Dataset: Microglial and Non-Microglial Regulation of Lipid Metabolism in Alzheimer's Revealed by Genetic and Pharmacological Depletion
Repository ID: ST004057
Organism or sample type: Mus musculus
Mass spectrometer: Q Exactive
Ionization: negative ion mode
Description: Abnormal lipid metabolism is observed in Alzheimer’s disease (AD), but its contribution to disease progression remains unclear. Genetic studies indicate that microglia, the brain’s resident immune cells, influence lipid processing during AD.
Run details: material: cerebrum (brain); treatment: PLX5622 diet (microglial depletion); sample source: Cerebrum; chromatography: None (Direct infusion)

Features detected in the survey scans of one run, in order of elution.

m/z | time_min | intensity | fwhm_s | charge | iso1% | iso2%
806.495 | 0.77 | 9.2e4 | 3 | 1 | 56 | -
727.373 | 0.77 | 9.0e4 | 2 | 1 | 24 | -
750.498 | 0.77 | 8.9e4 | 3 | 2 | 79 | -
774.542 | 0.77 | 8.9e4 | 2 | - | - | -
746.510 | 0.77 | 8.9e4 | 3 | - | - | -
736.985 | 0.77 | 8.7e4 | 3 | 2 | 118 | -
808.511 | 0.77 | 8.6e4 | 3 | 1 | 59 | -
863.562 | 0.77 | 8.4e4 | 3 | - | - | -
906.632 | 0.77 | 8.2e4 | 3 | 1 | 51 | -
878.600 | 0.77 | 8.0e4 | 3 | - | - | -
992.921 | 0.77 | 7.7e4 | 3 | - | - | -
735.475 | 0.77 | 7.1e4 | 3 | 2 | 119 | -
797.531 | 0.77 | 7.1e4 | 3 | - | - | -
926.930 | 0.77 | 6.8e4 | 3 | - | - | -
732.479 | 0.77 | 6.8e4 | 2 | - | - | -
794.545 | 0.77 | 6.7e4 | 3 | 1 | 42 | 24
747.477 | 0.77 | 6.3e4 | 3 | 2 | 106 | -
973.781 | 0.77 | 6.1e4 | 3 | - | - | -
574.313 | 0.77 | 6.0e4 | 2 | - | - | -
726.541 | 0.77 | 5.8e4 | 3 | - | - | -
832.547 | 0.77 | 5.8e4 | 3 | - | - | -
763.508 | 0.77 | 5.5e4 | 2 | - | - | -
773.993 | 0.77 | 5.5e4 | 3 | - | - | -
773.531 | 0.77 | 5.4e4 | 3 | - | - | -
804.515 | 0.77 | 5.3e4 | 3 | 1 | 70 | -
820.510 | 0.77 | 5.3e4 | 4 | - | - | -
772.526 | 0.77 | 5.0e4 | 2 | - | - | -
808.548 | 0.77 | 4.8e4 | 2 | 1 | 43 | -
772.483 | 0.77 | 4.7e4 | 3 | - | - | -
858.469 | 0.77 | 4.7e4 | 2 | - | - | -
587.344 | 0.77 | 4.6e4 | 3 | - | - | -
842.588 | 0.77 | 4.3e4 | 3 | 1 | 52 | -
784.547 | 0.77 | 4.3e4 | 2 | 1 | 46 | -
759.476 | 0.77 | 4.0e4 | 2 | 2 | 108 | -
710.468 | 0.77 | 3.9e4 | 2 | - | - | -
665.438 | 0.77 | 3.8e4 | 3 | - | - | -
754.441 | 0.77 | 3.8e4 | 3 | - | - | -
574.332 | 0.77 | 3.7e4 | 3 | - | - | -
886.603 | 0.77 | 3.7e4 | 4 | - | - | -
975.919 | 0.77 | 3.5e4 | 2 | 1 | 46 | -
695.461 | 0.77 | 3.5e4 | 3 | - | - | -
567.533 | 0.77 | 3.5e4 | 3 | - | - | -
759.937 | 0.77 | 3.5e4 | 5 | - | - | -
751.544 | 0.77 | 3.3e4 | 2 | - | - | -
722.511 | 0.77 | 3.3e4 | 3 | - | - | -
861.547 | 0.77 | 3.2e4 | 3 | - | - | -
557.334 | 0.77 | 3.1e4 | 3 | - | - | -
841.499 | 0.77 | 3.1e4 | 3 | - | - | -
709.368 | 0.77 | 3.1e4 | 6 | - | - | -
844.605 | 0.77 | 3.1e4 | 3 | - | - | -
984.824 | 0.77 | 3.1e4 | 2 | - | - | -
892.615 | 0.77 | 3.0e4 | 3 | - | - | -
796.986 | 0.77 | 3.0e4 | 3 | - | - | -
802.557 | 0.77 | 2.9e4 | 3 | - | - | -
555.439 | 0.77 | 2.9e4 | 3 | - | - | -
880.510 | 0.77 | 2.8e4 | 3 | - | - | -
747.495 | 0.77 | 2.7e4 | 3 | - | - | -
841.925 | 0.77 | 2.7e4 | 2 | - | - | -
804.573 | 0.77 | 2.7e4 | 2 | - | - | -
604.313 | 0.77 | 2.7e4 | 2 | - | - | -
828.458 | 0.77 | 2.7e4 | 3 | - | - | -
631.371 | 0.77 | 2.6e4 | 2 | - | - | -
711.977 | 0.77 | 2.6e4 | 2 | - | - | -
618.358 | 0.77 | 2.6e4 | 3 | - | - | -
721.335 | 0.77 | 2.5e4 | 4 | - | - | -
870.944 | 0.77 | 2.4e4 | 3 | - | - | -
774.496 | 0.77 | 2.4e4 | 3 | - | - | -
770.503 | 0.77 | 2.3e4 | 3 | - | - | -
708.938 | 0.77 | 2.3e4 | 3 | - | - | -
722.467 | 0.77 | 2.3e4 | 3 | - | - | -
728.558 | 0.77 | 2.3e4 | 4 | - | - | -
783.499 | 0.77 | 2.2e4 | 4 | - | - | -
852.573 | 0.77 | 2.1e4 | 2 | - | - | -
647.463 | 0.77 | 2.1e4 | 7 | - | - | -
968.940 | 0.77 | 2.1e4 | 2 | - | - | -
758.531 | 0.77 | 2.0e4 | 3 | - | - | -
972.832 | 0.77 | 2.0e4 | 3 | - | - | -
819.515 | 0.77 | 2.0e4 | 4 | - | - | -
943.537 | 0.77 | 1.9e4 | 3 | - | - | -
975.784 | 0.77 | 1.9e4 | 2 | - | - | -
868.948 | 0.77 | 1.9e4 | 3 | - | - | -
675.397 | 0.77 | 1.8e4 | 3 | - | - | -
630.375 | 0.77 | 1.8e4 | 3 | - | - | -
858.619 | 0.77 | 1.7e4 | 4 | - | - | -
581.455 | 0.77 | 1.6e4 | 9 | - | - | -
602.426 | 0.77 | 1.6e4 | 4 | - | - | -
679.358 | 0.77 | 1.5e4 | 8 | - | - | -
751.526 | 0.77 | 1.5e4 | 3 | - | - | -
880.607 | 0.77 | 1.5e4 | 4 | - | - | -
718.464 | 0.78 | 7.4e4 | 3 | 1 | 41 | -
862.605 | 0.78 | 5.2e4 | 3 | - | - | -
659.548 | 0.78 | 3.7e4 | 3 | 1 | 41 | -
771.978 | 0.78 | 2.9e4 | 3 | - | - | -
784.511 | 0.78 | 2.4e4 | 4 | - | - | -
712.986 | 0.78 | 2.3e4 | 3 | - | - | -
742.537 | 0.78 | 2.2e4 | 3 | - | - | -
592.455 | 0.78 | 2.0e4 | 5 | - | - | -
850.521 | 0.78 | 2.0e4 | 4 | - | - | -
683.499 | 0.78 | 1.9e4 | 6 | - | - | -
735.455 | 0.78 | 1.8e4 | 10 | - | - | -
738.499 | 0.82 | 8.5e4 | 2 | 2 | 85 | -
904.615 | 0.82 | 7.6e4 | 3 | - | - | -
774.543 | 0.82 | 6.5e4 | 2 | - | - | -
762.506 | 0.82 | 6.1e4 | 2 | 1 | 63 | -
709.941 | 0.82 | 5.9e4 | 3 | - | - | -
725.993 | 0.82 | 3.9e4 | 2 | - | - | -
643.445 | 0.82 | 3.8e4 | 2 | - | - | -
734.469 | 0.82 | 3.8e4 | 2 | - | - | -
856.928 | 0.82 | 2.8e4 | 2 | - | - | -
710.468 | 0.82 | 2.4e4 | 2 | - | - | -
800.541 | 0.82 | 2.4e4 | 5 | - | - | -
571.349 | 0.82 | 2.1e4 | 2 | - | - | -
747.495 | 0.82 | 2.0e4 | 2 | - | - | -
674.941 | 0.82 | 1.8e4 | 2 | - | - | -
909.423 | 0.82 | 1.7e4 | 6 | - | - | -
740.939 | 0.82 | 1.6e4 | 4 | - | - | -
721.461 | 0.82 | 1.5e4 | 6 | - | - | -
628.910 | 0.82 | 1.5e4 | 4 | - | - | -
892.615 | 0.83 | 3.0e4 | 5 | - | - | -
834.567 | 0.83 | 2.9e4 | 7 | - | - | -
826.431 | 0.83 | 2.2e4 | 6 | - | - | -
812.543 | 0.88 | 1.0e5 | 2 | - | - | -
906.632 | 0.88 | 9.4e4 | 3 | 1 | 68 | -
849.545 | 0.88 | 8.2e4 | 2 | - | - | -
842.930 | 0.88 | 6.9e4 | 2 | - | - | -
905.619 | 0.88 | 6.8e4 | 3 | - | - | -
806.545 | 0.88 | 6.8e4 | 3 | - | - | -
862.605 | 0.88 | 5.8e4 | 3 | - | - | -
769.500 | 0.88 | 5.8e4 | 2 | - | - | -
879.603 | 0.88 | 5.3e4 | 3 | - | - | -
958.918 | 0.88 | 4.7e4 | 6 | - | - | -
676.946 | 0.88 | 3.6e4 | 2 | - | - | -
695.461 | 0.88 | 3.6e4 | 3 | - | - | -
713.492 | 0.88 | 3.5e4 | 2 | - | - | -
566.440 | 0.88 | 3.4e4 | 3 | - | - | -
793.435 | 0.88 | 3.4e4 | 5 | - | - | -
850.521 | 0.88 | 3.2e4 | 4 | - | - | -
592.456 | 0.88 | 3.1e4 | 2 | - | - | -
759.477 | 0.88 | 3.0e4 | 7 | - | - | -
876.584 | 0.88 | 3.0e4 | 3 | - | - | -
862.555 | 0.88 | 2.7e4 | 3 | - | - | -
708.935 | 0.88 | 2.7e4 | 6 | - | - | -
893.618 | 0.88 | 2.6e4 | 4 | - | - | -
762.999 | 0.88 | 2.6e4 | 6 | - | - | -
576.447 | 0.88 | 2.5e4 | 3 | 1 | 59 | -
924.923 | 0.88 | 2.5e4 | 4 | - | - | -
907.531 | 0.88 | 2.3e4 | 7 | - | - | -
785.993 | 0.88 | 2.3e4 | 5 | - | - | -
818.839 | 0.88 | 2.1e4 | 6 | - | - | -
970.936 | 0.88 | 2.1e4 | 3 | - | - | -
926.424 | 0.88 | 2.1e4 | 6 | - | - | -
860.524 | 0.88 | 2.0e4 | 3 | - | - | -
819.515 | 0.88 | 2.0e4 | 6 | - | - | -
567.407 | 0.88 | 1.9e4 | 3 | - | - | -
746.469 | 0.88 | 1.6e4 | 3 | - | - | -
667.495 | 0.88 | 1.6e4 | 6 | - | - | -
865.570 | 0.88 | 1.6e4 | 2 | - | - | -
786.563 | 0.88 | 1.5e4 | 8 | - | - | -
757.935 | 0.88 | 1.5e4 | 4 | - | - | -
906.632 | 0.95 | 1.2e5 | 2 | 1 | 36 | -
904.616 | 0.95 | 1.2e5 | 3 | - | - | -
863.563 | 0.95 | 1.1e5 | 4 | 1 | 45 | -
816.573 | 0.95 | 1.1e5 | 12 | 1 | 50 | -
878.601 | 0.95 | 1.1e5 | 3 | 1 | 62 | -
824.542 | 0.95 | 1.0e5 | 17 | 1 | 41 | -
849.545 | 0.95 | 1.0e5 | 4 | 1 | 18 | -
812.540 | 0.95 | 9.9e4 | 6 | - | - | -
749.492 | 0.95 | 9.5e4 | 3 | 1 | 74 | 28
748.519 | 0.95 | 9.0e4 | 16 | 1 | 30 | -
736.483 | 0.95 | 8.5e4 | 4 | - | - | -
747.477 | 0.95 | 7.6e4 | 2 | - | - | -
794.545 | 0.95 | 7.5e4 | 4 | 1 | 50 | 28
973.781 | 0.95 | 7.3e4 | 4 | 1 | 52 | 34
840.563 | 0.95 | 7.1e4 | 12 | - | - | -
760.985 | 0.95 | 7.1e4 | 3 | 2 | 123 | -
773.531 | 0.95 | 6.6e4 | 3 | - | - | -
737.491 | 0.95 | 6.6e4 | 15 | 2 | 103 | -
710.431 | 0.95 | 6.6e4 | 5 | - | - | -
806.545 | 0.95 | 6.6e4 | 3 | 1 | 54 | 74
724.986 | 0.95 | 6.5e4 | 3 | - | - | -
775.546 | 0.95 | 6.5e4 | 4 | - | - | -
748.484 | 0.95 | 6.4e4 | 4 | 2 | 101 | -
769.500 | 0.95 | 6.3e4 | 8 | 1 | 44 | -
910.551 | 0.95 | 6.3e4 | 16 | - | - | -
832.546 | 0.95 | 6.0e4 | 4 | - | - | -
751.001 | 0.95 | 5.5e4 | 7 | 2 | 48 | -
699.495 | 0.95 | 5.4e4 | 4 | 1 | 54 | -
807.499 | 0.95 | 5.4e4 | 3 | - | - | -
862.606 | 0.95 | 5.1e4 | 3 | 1 | 48 | -
834.568 | 0.95 | 4.9e4 | 4 | 1 | 52 | -
665.438 | 0.95 | 4.8e4 | 4 | - | - | -
678.402 | 0.95 | 4.4e4 | 4 | - | - | -
772.986 | 0.95 | 4.3e4 | 10 | - | - | -
727.001 | 0.95 | 4.2e4 | 4 | 2 | 84 | -
850.522 | 0.95 | 4.0e4 | 4 | - | - | -
815.562 | 0.95 | 3.9e4 | 4 | - | - | -
838.540 | 0.95 | 3.9e4 | 4 | - | - | -
695.462 | 0.95 | 3.9e4 | 4 | 1 | 45 | -
892.616 | 0.95 | 3.8e4 | 3 | - | - | -
860.589 | 0.95 | 3.8e4 | 4 | - | - | -
798.535 | 0.95 | 3.7e4 | 24 | - | - | -
754.440 | 0.95 | 3.7e4 | 3 | - | - | -
759.476 | 0.95 | 3.7e4 | 4 | 2 | 94 | -
723.477 | 0.95 | 3.6e4 | 3 | 2 | 108 | -
764.522 | 0.95 | 3.5e4 | 4 | 1 | 53 | -
844.605 | 0.95 | 3.4e4 | 5 | - | - | -
876.585 | 0.95 | 2.8e4 | 5 | - | - | -
887.607 | 0.95 | 2.8e4 | 4 | - | - | -
862.555 | 0.95 | 2.8e4 | 7 | - | - | -
747.495 | 0.95 | 2.7e4 | 4 | - | - | -
821.544 | 0.95 | 2.7e4 | 4 | - | - | -
835.488 | 0.95 | 2.7e4 | 3 | - | - | -
880.509 | 0.95 | 2.7e4 | 3 | - | - | -
786.391 | 0.95 | 2.7e4 | 5 | - | - | -
972.831 | 0.95 | 2.6e4 | 12 | - | - | -
751.545 | 0.95 | 2.5e4 | 5 | - | - | -
907.532 | 0.95 | 2.5e4 | 7 | - | - | -
841.499 | 0.95 | 2.5e4 | 4 | - | - | -
742.537 | 0.95 | 2.5e4 | 7 | - | - | -
792.542 | 0.95 | 2.5e4 | 5 | - | - | -
819.516 | 0.95 | 2.3e4 | 9 | - | - | -
758.531 | 0.95 | 2.3e4 | 3 | - | - | -
703.517 | 0.95 | 2.2e4 | 3 | - | - | -
816.530 | 0.95 | 2.2e4 | 4 | - | - | -
716.521 | 0.95 | 2.2e4 | 8 | - | - | -
685.515 | 0.95 | 2.2e4 | 9 | - | - | -
712.482 | 0.95 | 2.2e4 | 7 | - | - | -
728.557 | 0.95 | 2.2e4 | 8 | - | - | -
700.524 | 0.95 | 2.2e4 | 4 | - | - | -
843.592 | 0.95 | 2.2e4 | 6 | - | - | -
942.806 | 0.95 | 2.2e4 | 4 | - | - | -
913.578 | 0.95 | 2.1e4 | 4 | - | - | -
834.580 | 0.95 | 2.1e4 | 5 | - | - | -
784.512 | 0.95 | 2.1e4 | 4 | - | - | -
722.512 | 0.95 | 2.1e4 | 3 | - | - | -
794.567 | 0.95 | 2.0e4 | 4 | - | - | -
796.986 | 0.95 | 2.0e4 | 5 | - | - | -
762.999 | 0.95 | 2.0e4 | 5 | - | - | -
783.499 | 0.95 | 1.9e4 | 4 | - | - | -
710.467 | 0.95 | 1.9e4 | 3 | - | - | -
728.376 | 0.95 | 1.8e4 | 5 | - | - | -
711.475 | 0.95 | 1.8e4 | 4 | - | - | -
771.979 | 0.95 | 1.8e4 | 5 | - | - | -
615.376 | 0.95 | 1.7e4 | 6 | - | - | -
621.450 | 0.95 | 1.7e4 | 4 | - | - | -
572.429 | 0.95 | 1.5e4 | 4 | - | - | -
778.573 | 0.95 | 1.5e4 | 9 | - | - | -
710.372 | 0.95 | 1.5e4 | 4 | - | - | -
578.273 | 0.97 | 4.5e4 | 4 | - | - | -
720.516 | 0.97 | 2.1e4 | 6 | - | - | -
805.518 | 0.97 | 2.0e4 | 8 | - | - | -
795.515 | 0.97 | 1.9e4 | 8 | - | - | -
893.429 | 0.97 | 1.8e4 | 3 | - | - | -
830.532 | 0.97 | 1.6e4 | 7 | - | - | -
771.392 | 1.01 | 2.5e4 | 4 | - | - | -
749.993 | 1.02 | 7.3e4 | 8 | - | - | -
735.978 | 1.02 | 5.7e4 | 5 | - | - | -
773.490 | 1.02 | 4.4e4 | 3 | - | - | -
747.977 | 1.02 | 4.1e4 | 3 | - | - | -
772.483 | 1.02 | 3.4e4 | 10 | - | - | -
802.557 | 1.02 | 2.2e4 | 3 | - | - | -
727.545 | 1.02 | 1.7e4 | 5 | - | - | -
791.936 | 1.03 | 9.1e4 | 4 | - | - | -
724.483 | 1.03 | 7.2e4 | 3 | - | - | -
663.422 | 1.03 | 6.6e4 | 12 | - | - | -
797.531 | 1.03 | 6.5e4 | 3 | - | - | -
736.985 | 1.03 | 6.1e4 | 7 | - | - | -
812.540 | 1.03 | 5.7e4 | 9 | - | - | -
678.463 | 1.03 | 3.6e4 | 5 | - | - | -
726.499 | 1.03 | 3.2e4 | 11 | - | - | -
741.382 | 1.03 | 2.7e4 | 8 | - | - | -
581.513 | 1.03 | 2.7e4 | 9 | - | - | -
784.484 | 1.03 | 2.7e4 | 4 | - | - | -
559.471 | 1.03 | 2.6e4 | 11 | - | - | -
651.405 | 1.03 | 2.5e4 | 6 | - | - | -
734.969 | 1.03 | 2.3e4 | 2 | - | - | -
631.371 | 1.03 | 2.2e4 | 9 | - | - | -
830.590 | 1.03 | 2.2e4 | 8 | - | - | -
568.537 | 1.03 | 2.1e4 | 4 | - | - | -
774.525 | 1.03 | 2.0e4 | 8 | - | - | -
591.476 | 1.03 | 1.6e4 | 5 | - | - | -
630.375 | 1.04 | 2.1e4 | 6 | - | - | -
834.568 | 1.05 | 3.4e4 | 6 | - | - | -
587.502 | 1.05 | 2.1e4 | 7 | - | - | -
653.479 | 1.06 | 3.4e4 | 4 | - | - | -
758.495 | 1.06 | 3.3e4 | 9 | - | - | -
792.435 | 1.06 | 2.3e4 | 5 | - | - | -
639.461 | 1.06 | 1.7e4 | 8 | - | - | -
578.273 | 1.07 | 4.7e4 | 4 | - | - | -
574.332 | 1.07 | 3.7e4 | 10 | - | - | -
950.920 | 1.07 | 2.9e4 | 3 | - | - | -
711.435 | 1.07 | 2.7e4 | 7 | - | - | -
780.516 | 1.08 | 5.8e4 | 11 | - | - | -
747.476 | 1.08 | 4.4e4 | 8 | - | - | -
886.604 | 1.08 | 4.1e4 | 19 | - | - | -
760.484 | 1.08 | 3.7e4 | 8 | - | - | -
773.993 | 1.08 | 3.4e4 | 12 | - | - | -
643.381 | 1.08 | 3.2e4 | 12 | - | - | -
706.938 | 1.08 | 3.0e4 | 16 | - | - | -
707.938 | 1.08 | 2.8e4 | 19 | - | - | -
846.935 | 1.08 | 2.8e4 | 4 | - | - | -
905.619 | 1.09 | 4.4e4 | 10 | - | - | -
594.916 | 1.09 | 4.3e4 | 10 | - | - | -
721.500 | 1.09 | 3.6e4 | 8 | - | - | -
770.951 | 1.09 | 3.5e4 | 15 | - | - | -
615.406 | 1.09 | 3.4e4 | 7 | - | - | -
576.456 | 1.09 | 3.4e4 | 5 | - | - | -
843.933 | 1.09 | 3.0e4 | 15 | - | - | -
927.887 | 1.09 | 2.9e4 | 3 | - | - | -
810.941 | 1.09 | 2.7e4 | 3 | - | - | -
596.415 | 1.09 | 2.6e4 | 8 | - | - | -
664.425 | 1.09 | 2.1e4 | 7 | - | - | -
858.429 | 1.09 | 2.0e4 | 4 | - | - | -
635.448 | 1.10 | 3.1e4 | 14 | - | - | -
631.455 | 1.10 | 2.7e4 | 15 | - | - | -
770.486 | 1.10 | 1.8e4 | 4 | - | - | -
881.515 | 1.11 | 1.2e5 | 17 | - | - | -
768.955 | 1.11 | 3.8e4 | 17 | - | - | -
620.960 | 1.11 | 2.6e4 | 9 | - | - | -
710.946 | 1.11 | 2.4e4 | 9 | - | - | -
593.459 | 1.11 | 1.8e4 | 5 | - | - | -
820.511 | 1.12 | 5.7e4 | 13 | - | - | -
588.954 | 1.12 | 3.6e4 | 13 | - | - | -
725.993 | 1.12 | 3.6e4 | 6 | - | - | -
722.450 | 1.12 | 2.2e4 | 8 | - | - | -
601.446 | 1.12 | 2.2e4 | 6 | - | - | -
650.941 | 1.14 | 1.2e5 | 5 | - | - | -
678.906 | 1.14 | 1.2e5 | 6 | - | - | -
717.939 | 1.14 | 1.1e5 | 8 | - | - | -
700.938 | 1.14 | 1.1e5 | 9 | - | - | -
776.938 | 1.14 | 1.0e5 | 8 | - | - | -
634.946 | 1.14 | 1.0e5 | 8 | - | - | -
921.847 | 1.14 | 9.8e4 | 12 | - | - | -
811.895 | 1.14 | 9.3e4 | 8 | - | - | -
740.940 | 1.14 | 9.3e4 | 4 | - | - | -
684.942 | 1.14 | 9.0e4 | 5 | - | - | -
559.455 | 1.14 | 8.6e4 | 9 | - | - | -
645.910 | 1.14 | 8.4e4 | 5 | - | - | -
692.445 | 1.14 | 8.4e4 | 8 | - | - | -
640.946 | 1.14 | 7.9e4 | 5 | - | - | -
778.900 | 1.14 | 7.5e4 | 17 | - | - | -
807.931 | 1.14 | 7.0e4 | 9 | - | - | -
574.313 | 1.14 | 6.6e4 | 7 | - | - | -
693.943 | 1.14 | 6.5e4 | 7 | - | - | -
944.884 | 1.14 | 6.4e4 | 16 | - | - | -
870.944 | 1.14 | 6.3e4 | 5 | - | - | -
817.932 | 1.14 | 6.3e4 | 10 | - | - | -
825.434 | 1.14 | 6.1e4 | 4 | - | - | -
566.968 | 1.14 | 6.1e4 | 8 | - | - | -
688.947 | 1.14 | 6.0e4 | 9 | - | - | -
672.879 | 1.14 | 5.7e4 | 20 | - | - | -
597.958 | 1.14 | 5.6e4 | 4 | - | - | -
601.950 | 1.14 | 5.3e4 | 5 | - | - | -
867.929 | 1.14 | 5.3e4 | 15 | - | - | -
695.907 | 1.14 | 5.1e4 | 12 | - | - | -
727.443 | 1.14 | 4.8e4 | 5 | - | - | -
625.447 | 1.14 | 4.7e4 | 6 | - | - | -
668.444 | 1.14 | 4.7e4 | 7 | - | - | -
687.858 | 1.14 | 4.6e4 | 17 | - | - | -
908.426 | 1.14 | 4.1e4 | 8 | - | - | -
647.954 | 1.14 | 4.1e4 | 6 | - | - | -
611.908 | 1.14 | 3.9e4 | 6 | - | - | -
812.397 | 1.14 | 3.7e4 | 10 | - | - | -
652.854 | 1.14 | 3.7e4 | 4 | - | - | -
860.894 | 1.14 | 3.6e4 | 7 | - | - | -
745.904 | 1.14 | 3.5e4 | 17 | - | - | -
571.349 | 1.14 | 3.5e4 | 7 | - | - | -
822.926 | 1.14 | 3.5e4 | 9 | - | - | -
633.939 | 1.14 | 3.3e4 | 6 | - | - | -
753.953 | 1.14 | 2.7e4 | 4 | - | - | -
626.443 | 1.17 | 1.1e5 | 16 | - | - | -
818.839 | 1.17 | 1.1e5 | 4 | - | - | -
756.934 | 1.17 | 1.1e5 | 4 | - | - | -
759.433 | 1.17 | 1.1e5 | 8 | - | - | -
841.635 | 1.17 | 1.1e5 | 10 | 1 | 63 | -
628.909 | 1.17 | 9.7e4 | 7 | - | - | -
595.438 | 1.17 | 9.6e4 | 8 | - | - | -
760.440 | 1.17 | 9.6e4 | 4 | 2 | 57 | -
761.898 | 1.17 | 9.2e4 | 8 | - | - | -
767.935 | 1.17 | 9.0e4 | 8 | - | - | -
613.952 | 1.17 | 8.7e4 | 8 | - | - | -
909.547 | 1.17 | 8.5e4 | 10 | - | - | -
911.889 | 1.17 | 8.3e4 | 4 | - | - | -
943.425 | 1.17 | 8.0e4 | 4 | - | - | -
627.450 | 1.17 | 8.0e4 | 15 | - | - | -
792.438 | 1.17 | 8.0e4 | 5 | - | - | -
630.953 | 1.17 | 7.9e4 | 3 | - | - | -
850.927 | 1.17 | 7.8e4 | 15 | - | - | -
761.993 | 1.17 | 7.7e4 | 17 | - | - | -
659.449 | 1.17 | 7.6e4 | 4 | - | - | -
600.944 | 1.17 | 7.6e4 | 16 | - | - | -
656.941 | 1.17 | 7.4e4 | 9 | - | - | -
563.955 | 1.17 | 7.4e4 | 18 | - | - | -
968.941 | 1.17 | 7.2e4 | 3 | - | - | -
620.864 | 1.17 | 7.1e4 | 8 | - | - | -
595.913 | 1.17 | 6.9e4 | 9 | - | - | -
928.890 | 1.17 | 6.4e4 | 3 | - | - | -
833.927 | 1.17 | 6.4e4 | 15 | - | - | -
844.890 | 1.17 | 6.2e4 | 4 | - | - | -
578.912 | 1.17 | 6.2e4 | 9 | - | - | -
